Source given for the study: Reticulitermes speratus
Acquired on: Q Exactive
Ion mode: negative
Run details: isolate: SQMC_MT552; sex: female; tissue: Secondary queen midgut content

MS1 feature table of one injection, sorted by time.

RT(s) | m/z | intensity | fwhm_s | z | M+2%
156 | 511.8184 | 3.5e4 | 10 | - | -
156 | 247.9835 | 3.5e4 | 13 | - | -
156 | 383.8803 | 3.3e4 | 35 | - | -
156 | 253.9187 | 3.0e4 | 10 | - | -
156 | 392.8695 | 2.7e4 | 28 | - | -
156 | 457.7839 | 2.4e4 | 19 | - | -
156 | 241.9462 | 2.1e4 | 31 | - | -
156 | 568.7710 | 2.0e4 | 32 | - | -
156 | 384.8848 | 1.7e4 | 16 | - | -
156 | 434.8935 | 1.7e4 | 22 | - | -
156 | 371.8488 | 1.4e4 | 24 | - | -
157 | 427.8578 | 3.0e4 | 67 | - | -
157 | 353.8548 | 2.9e4 | 17 | - | -
157 | 379.8656 | 2.9e4 | 16 | - | -
157 | 501.8582 | 2.8e4 | 50 | - | -
157 | 252.9162 | 2.6e4 | 14 | - | -
157 | 573.7884 | 2.4e4 | 97 | - | -
157 | 317.9654 | 1.9e4 | 58 | - | -
157 | 493.8499 | 1.6e4 | 19 | - | -
157 | 387.8330 | 1.6e4 | 31 | - | -
160 | 445.8315 | 3.4e4 | 31 | - | -
160 | 378.9183 | 3.2e4 | 62 | - | -
160 | 359.8979 | 2.9e4 | 48 | - | -
160 | 572.7895 | 1.8e4 | 29 | - | -
160 | 321.9209 | 1.6e4 | 11 | - | -
160 | 307.8900 | 1.6e4 | 16 | - | -
160 | 411.8385 | 1.4e4 | 10 | - | -
162 | 556.8149 | 2.3e4 | 43 | - | -
162 | 402.9261 | 2.1e4 | 40 | - | -
162 | 409.8803 | 1.7e4 | 24 | - | -
162 | 274.8589 | 1.6e4 | 18 | - | -
162 | 354.0612 | 1.4e4 | 32 | - | -
165 | 297.9009 | 1.7e4 | 51 | - | -
165 | 318.9066 | 1.7e4 | 25 | - | -
165 | 313.9684 | 1.6e4 | 11 | - | -
165 | 305.9681 | 1.4e4 | 34 | - | -
167 | 439.8879 | 3.0e4 | 59 | - | -
167 | 299.8821 | 1.9e4 | 22 | - | -
167 | 444.8880 | 1.7e4 | 15 | - | -
167 | 334.9497 | 1.6e4 | 31 | - | -
167 | 403.8666 | 1.5e4 | 23 | - | -
168 | 425.8633 | 2.8e4 | 22 | - | -
168 | 291.9110 | 2.2e4 | 39 | - | -
168 | 525.7712 | 1.6e4 | 24 | - | -
171 | 321.8719 | 2.2e4 | 50 | - | -
171 | 345.8928 | 1.5e4 | 43 | - | -
172 | 248.9602 | 2.8e4 | 75 | - | -
172 | 475.8083 | 2.3e4 | 46 | - | -
172 | 268.9885 | 2.1e4 | 46 | - | -
172 | 283.9293 | 1.6e4 | 29 | - | -
172 | 300.9199 | 1.4e4 | 19 | - | -
174 | 455.8626 | 3.3e4 | 49 | - | -
174 | 412.8522 | 3.0e4 | 33 | - | -
174 | 321.9047 | 2.5e4 | 37 | - | -
174 | 304.9389 | 1.5e4 | 44 | - | -
176 | 463.8508 | 2.2e4 | 16 | - | -
176 | 348.8907 | 2.0e4 | 19 | - | -
176 | 457.8790 | 1.6e4 | 18 | - | -
176 | 298.9642 | 1.5e4 | 59 | - | -
178 | 485.8390 | 2.7e4 | 48 | - | -
178 | 381.8587 | 2.5e4 | 35 | - | -
178 | 493.8193 | 2.1e4 | 28 | - | -
178 | 511.8178 | 1.7e4 | 29 | - | -
181 | 337.9163 | 3.5e4 | 62 | - | -
181 | 418.8452 | 2.5e4 | 58 | - | -
181 | 360.8809 | 2.1e4 | 53 | - | -
181 | 257.9132 | 1.7e4 | 76 | - | -
181 | 463.7666 | 1.5e4 | 11 | - | -
183 | 521.8444 | 2.9e4 | 91 | - | -
183 | 344.9787 | 1.5e4 | 14 | - | -
183 | 241.8921 | 1.5e4 | 13 | - | -
183 | 308.8567 | 1.4e4 | 15 | - | -
183 | 297.9411 | 1.4e4 | 23 | - | -
185 | 521.8115 | 2.9e4 | 48 | - | -
185 | 375.8778 | 2.5e4 | 83 | - | -
185 | 451.8433 | 1.7e4 | 34 | - | -
185 | 273.8815 | 1.5e4 | 32 | - | -
186 | 417.8542 | 2.9e4 | 94 | - | -
186 | 431.8790 | 2.8e4 | 69 | - | -
186 | 284.9503 | 1.9e4 | 69 | - | -
186 | 277.8768 | 1.9e4 | 32 | - | -
188 | 231.8709 | 2.2e4 | 31 | - | -
188 | 422.8217 | 1.9e4 | 15 | - | -
188 | 325.8617 | 1.4e4 | 15 | - | -
189 | 495.8435 | 1.7e4 | 31 | - | -
189 | 346.9245 | 1.6e4 | 20 | - | -
189 | 242.1759 | 1.3e4 | 35 | - | -
191 | 262.0149 | 2.7e4 | 51 | - | -
191 | 467.8349 | 2.3e4 | 19 | - | -
191 | 291.0289 | 1.8e4 | 76 | - | -
193 | 393.8928 | 2.8e4 | 183 | - | -
193 | 435.8558 | 1.7e4 | 30 | - | -
193 | 426.9081 | 1.6e4 | 22 | - | -
193 | 302.9426 | 1.5e4 | 30 | - | -
193 | 546.8363 | 1.4e4 | 19 | - | -
193 | 342.8359 | 1.4e4 | 19 | - | -
195 | 459.8365 | 2.7e4 | 64 | - | -
195 | 306.9447 | 1.7e4 | 49 | - | -
195 | 332.9408 | 1.4e4 | 30 | - | -
195 | 552.7946 | 1.4e4 | 11 | - | -
195 | 447.8649 | 1.4e4 | 15 | - | -
198 | 307.8901 | 2.2e4 | 29 | - | -
198 | 416.8778 | 2.0e4 | 51 | - | -
198 | 575.7862 | 1.9e4 | 15 | - | -
198 | 244.9854 | 1.7e4 | 36 | - | -
198 | 334.9497 | 1.6e4 | 36 | - | -
198 | 367.8690 | 1.6e4 | 24 | - | -
198 | 470.8371 | 1.4e4 | 10 | - | -
200 | 230.9858 | 1.7e4 | 35 | - | -
200 | 299.8821 | 1.5e4 | 17 | - | -
202 | 321.9207 | 2.2e4 | 45 | - | -
202 | 380.8997 | 2.0e4 | 34 | - | -
202 | 443.8651 | 1.8e4 | 40 | - | -
202 | 240.9025 | 1.4e4 | 40 | - | -
204 | 472.9047 | 2.4e4 | 19 | - | -
204 | 473.8396 | 2.3e4 | 15 | - | -
204 | 509.7967 | 2.1e4 | 25 | - | -
204 | 462.8797 | 2.1e4 | 42 | - | -
204 | 381.8583 | 2.0e4 | 23 | - | -
205 | 387.8327 | 1.8e4 | 19 | - | -
205 | 273.8814 | 1.7e4 | 63 | - | -
205 | 534.7807 | 1.5e4 | 13 | - | -
205 | 380.9267 | 1.4e4 | 17 | - | -
207 | 389.9082 | 1.9e4 | 19 | - | -
207 | 493.8198 | 1.6e4 | 19 | - | -
207 | 457.8349 | 1.4e4 | 11 | - | -
208 | 491.8232 | 2.1e4 | 61 | - | -
208 | 249.1496 | 1.9e4 | 12 | - | -
208 | 410.9175 | 1.9e4 | 10 | - | -
208 | 379.9362 | 1.4e4 | 28 | - | -
210 | 289.9366 | 2.7e4 | 179 | - | -
210 | 338.8742 | 2.7e4 | 91 | - | -
210 | 221.1542 | 2.3e4 | 11 | - | -
210 | 239.1286 | 2.1e4 | 14 | - | -
210 | 344.9787 | 2.0e4 | 24 | - | -
210 | 476.8297 | 2.0e4 | 12 | - | -
210 | 295.9147 | 1.9e4 | 77 | - | -
212 | 488.8777 | 2.1e4 | 53 | - | -
212 | 254.9395 | 1.4e4 | 38 | - | -
215 | 342.8244 | 2.2e4 | 58 | - | -
215 | 334.8795 | 2.0e4 | 29 | - | -
215 | 488.7850 | 1.9e4 | 69 | - | -
215 | 384.8610 | 1.7e4 | 26 | - | -
215 | 486.8330 | 1.6e4 | 12 | - | -
215 | 542.8207 | 1.5e4 | 38 | - | -
215 | 279.9055 | 1.5e4 | 20 | - | -
217 | 386.8817 | 2.1e4 | 44 | - | -
217 | 492.8041 | 2.0e4 | 65 | - | -
217 | 606.0733 | 1.9e4 | 35 | - | -
217 | 396.8719 | 1.8e4 | 18 | - | -
217 | 296.9974 | 1.8e4 | 44 | - | -
217 | 306.0411 | 1.7e4 | 49 | - | -
217 | 378.8446 | 1.5e4 | 18 | - | -
217 | 366.8868 | 1.4e4 | 15 | - | -
219 | 308.8569 | 2.0e4 | 30 | - | -
219 | 345.8929 | 1.8e4 | 28 | - | -
219 | 333.8948 | 1.8e4 | 32 | - | -
219 | 406.8619 | 1.5e4 | 16 | - | -
221 | 602.7909 | 2.1e4 | 21 | - | -
221 | 535.8059 | 1.8e4 | 14 | - | -
221 | 299.8821 | 1.8e4 | 20 | - | -
221 | 363.9035 | 1.5e4 | 25 | - | -
221 | 307.9371 | 1.4e4 | 66 | - | -
223 | 308.8643 | 2.8e4 | 18 | - | -
223 | 387.8328 | 1.8e4 | 19 | - | -
223 | 402.9263 | 1.7e4 | 20 | - | -
223 | 317.8480 | 1.5e4 | 9 | - | -
225 | 475.8088 | 2.0e4 | 19 | - | -
225 | 457.7836 | 1.9e4 | 22 | - | -
225 | 455.8200 | 1.8e4 | 14 | - | -
225 | 337.9523 | 1.6e4 | 19 | - | -
225 | 306.0764 | 1.6e4 | 79 | - | -
225 | 454.7889 | 1.4e4 | 15 | - | -
227 | 430.9208 | 1.8e4 | 51 | - | -
227 | 353.8547 | 1.8e4 | 29 | - | -
227 | 395.8409 | 1.6e4 | 19 | - | -
229 | 373.8474 | 1.5e4 | 30 | - | -
230 | 321.8721 | 2.0e4 | 20 | - | -
230 | 491.8220 | 1.7e4 | 10 | - | -
230 | 426.8671 | 1.5e4 | 38 | - | -
233 | 525.7698 | 3.0e4 | 81 | - | -
233 | 317.9654 | 1.5e4 | 16 | - | -
233 | 241.8824 | 1.4e4 | 29 | - | -
233 | 276.8965 | 1.4e4 | 26 | - | -
234 | 445.8308 | 2.8e4 | 21 | - | -
234 | 490.8074 | 2.4e4 | 49 | - | -
234 | 493.8202 | 2.3e4 | 20 | - | -
234 | 296.9476 | 1.8e4 | 81 | - | -
234 | 344.8767 | 1.7e4 | 23 | - | -
234 | 368.9150 | 1.5e4 | 9 | - | -
237 | 342.8540 | 3.4e4 | 88 | - | -
237 | 511.8168 | 2.8e4 | 46 | - | -
237 | 440.8878 | 2.6e4 | 30 | - | -
237 | 439.8137 | 2.4e4 | 26 | - | -
237 | 441.8350 | 2.3e4 | 119 | - | -
237 | 457.1190 | 2.3e4 | 160 | - | -
237 | 488.8774 | 2.3e4 | 16 | - | -
237 | 606.0736 | 1.8e4 | 20 | - | -
237 | 476.8299 | 1.8e4 | 23 | - | -
237 | 263.8663 | 1.7e4 | 31 | - | -
